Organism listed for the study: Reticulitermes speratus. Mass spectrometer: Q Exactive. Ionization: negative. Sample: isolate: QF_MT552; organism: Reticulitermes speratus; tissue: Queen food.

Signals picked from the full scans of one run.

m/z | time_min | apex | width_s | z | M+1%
317.9173 | 38.62 | 2.5e4 | 21 | - | -
399.9277 | 38.62 | 2.3e4 | 21 | - | -
315.8932 | 38.62 | 2.2e4 | 15 | - | -
342.1179 | 38.62 | 1.7e4 | 156 | - | -
584.7471 | 38.62 | 1.6e4 | 13 | - | -
374.9899 | 38.68 | 1.4e4 | 76 | - | -
715.5744 | 38.72 | 5.5e4 | 10 | 1 | 52
543.7829 | 38.85 | 4.0e4 | 16 | - | -
353.8559 | 38.85 | 2.1e4 | 12 | - | -
268.0072 | 38.85 | 1.4e4 | 28 | - | -
342.8249 | 38.85 | 1.3e4 | 16 | - | -
530.8056 | 38.85 | 1.3e4 | 16 | - | -
391.0320 | 38.95 | 1.8e4 | 39 | - | -
313.2388 | 38.95 | 1.6e4 | 91 | - | -
411.9535 | 38.95 | 1.6e4 | 51 | - | -
283.9294 | 38.95 | 1.4e4 | 57 | - | -
401.9251 | 38.95 | 1.3e4 | 59 | - | -
289.1294 | 38.95 | 1.3e4 | 57 | - | -
253.9550 | 39.02 | 1.3e4 | 22 | - | -
315.1090 | 39.05 | 1.3e4 | 30 | - | -
434.1654 | 39.08 | 1.2e4 | 62 | - | -
525.8086 | 39.12 | 6.1e4 | 10 | - | -
317.9658 | 39.12 | 2.0e4 | 227 | - | -
342.8251 | 39.12 | 1.5e4 | 31 | - | -
521.8148 | 39.12 | 1.5e4 | 13 | - | -
375.1666 | 39.12 | 1.4e4 | 69 | - | -
360.8816 | 39.12 | 1.4e4 | 48 | - | -
348.8695 | 39.12 | 1.3e4 | 23 | - | -
237.9073 | 39.12 | 1.2e4 | 28 | - | -
277.8769 | 39.12 | 1.2e4 | 65 | - | -
228.9596 | 39.12 | 1.2e4 | 50 | - | -
272.9590 | 39.15 | 1.4e4 | 48 | - | -
348.9847 | 39.22 | 1.2e4 | 68 | - | -
571.8865 | 39.25 | 2.1e4 | 14 | - | -
533.7757 | 39.25 | 2.0e4 | 11 | - | -
660.7107 | 39.31 | 5.5e4 | 29 | - | -
371.9013 | 39.31 | 1.3e4 | 133 | - | -
315.1449 | 39.34 | 1.4e4 | 45 | - | -
521.2150 | 39.44 | 1.5e4 | 89 | - | -
299.1498 | 39.47 | 1.7e4 | 36 | - | -
255.0873 | 39.50 | 1.3e4 | 74 | - | -
231.0871 | 39.61 | 1.3e4 | 185 | - | -
253.9186 | 39.61 | 1.2e4 | 28 | - | -
419.1930 | 39.67 | 1.5e4 | 91 | - | -
497.1662 | 39.67 | 1.1e4 | 48 | - | -
543.7829 | 39.70 | 9.4e4 | 14 | - | -
571.8862 | 39.70 | 9.3e4 | 12 | - | -
351.8678 | 39.70 | 8.9e4 | 10 | - | -
424.9872 | 39.70 | 8.2e4 | 2302 | - | -
309.8568 | 39.70 | 7.4e4 | 10 | - | -
463.7689 | 39.70 | 6.6e4 | 12 | - | -
537.7712 | 39.70 | 6.6e4 | 12 | - | -
350.8580 | 39.70 | 5.9e4 | 14 | - | -
506.7567 | 39.70 | 5.4e4 | 10 | - | -
416.8464 | 39.70 | 4.9e4 | 12 | - | -
307.8557 | 39.70 | 4.8e4 | 10 | - | -
501.7537 | 39.70 | 4.8e4 | 10 | - | -
356.8313 | 39.70 | 4.8e4 | 8 | - | -
505.8034 | 39.70 | 4.5e4 | 14 | - | -
446.9887 | 39.70 | 4.4e4 | 65 | - | -
313.9687 | 39.70 | 4.3e4 | 8 | - | -
306.8593 | 39.70 | 4.3e4 | 8 | - | -
371.0057 | 39.70 | 3.8e4 | 10 | - | -
241.9463 | 39.70 | 3.2e4 | 8 | - | -
357.1921 | 39.73 | 1.4e4 | 18 | - | -
249.9713 | 39.73 | 1.3e4 | 17 | - | -
259.0823 | 39.73 | 1.2e4 | 31 | - | -
344.8652 | 39.73 | 1.2e4 | 27 | - | -
285.1709 | 39.73 | 1.2e4 | 35 | - | -
393.1726 | 39.77 | 1.2e4 | 106 | - | -
306.9094 | 39.77 | 1.2e4 | 29 | - | -
359.1717 | 39.77 | 1.1e4 | 52 | - | -
271.2281 | 39.84 | 1.1e4 | 32 | - | -
299.1137 | 39.84 | 1.1e4 | 52 | - | -
303.9391 | 39.91 | 1.1e4 | 27 | - | -
317.1607 | 39.91 | 1.1e4 | 166 | - | -
494.7940 | 39.94 | 3.7e4 | 9 | - | -
279.8568 | 39.94 | 2.1e4 | 196 | - | -
417.2127 | 39.94 | 1.8e4 | 15 | - | -
373.1506 | 39.94 | 1.5e4 | 19 | - | -
333.1563 | 39.94 | 1.3e4 | 13 | - | -
317.9264 | 39.94 | 1.2e4 | 28 | - | -
277.8768 | 39.94 | 1.1e4 | 17 | - | -
525.8090 | 39.97 | 9.3e4 | 11 | - | -
504.7618 | 39.97 | 8.3e4 | 14 | - | -
517.7752 | 39.97 | 7.8e4 | 17 | - | -
504.7791 | 39.97 | 6.9e4 | 10 | - | -
514.8368 | 39.97 | 6.4e4 | 13 | - | -
515.7877 | 39.97 | 5.1e4 | 10 | - | -
483.8338 | 39.97 | 3.8e4 | 13 | - | -
379.8631 | 39.97 | 3.1e4 | 10 | - | -
658.7170 | 39.97 | 2.3e4 | 11 | - | -
584.7469 | 39.97 | 1.9e4 | 19 | - | -
267.8481 | 39.97 | 1.9e4 | 17 | - | -
260.9163 | 39.97 | 1.5e4 | 27 | - | -
301.1294 | 39.97 | 1.3e4 | 102 | - | -
504.0799 | 39.97 | 1.2e4 | 113 | - | -
259.8162 | 39.97 | 1.2e4 | 91 | - | -
237.8878 | 39.97 | 1.2e4 | 21 | - | -
240.9024 | 39.97 | 1.1e4 | 28 | - | -
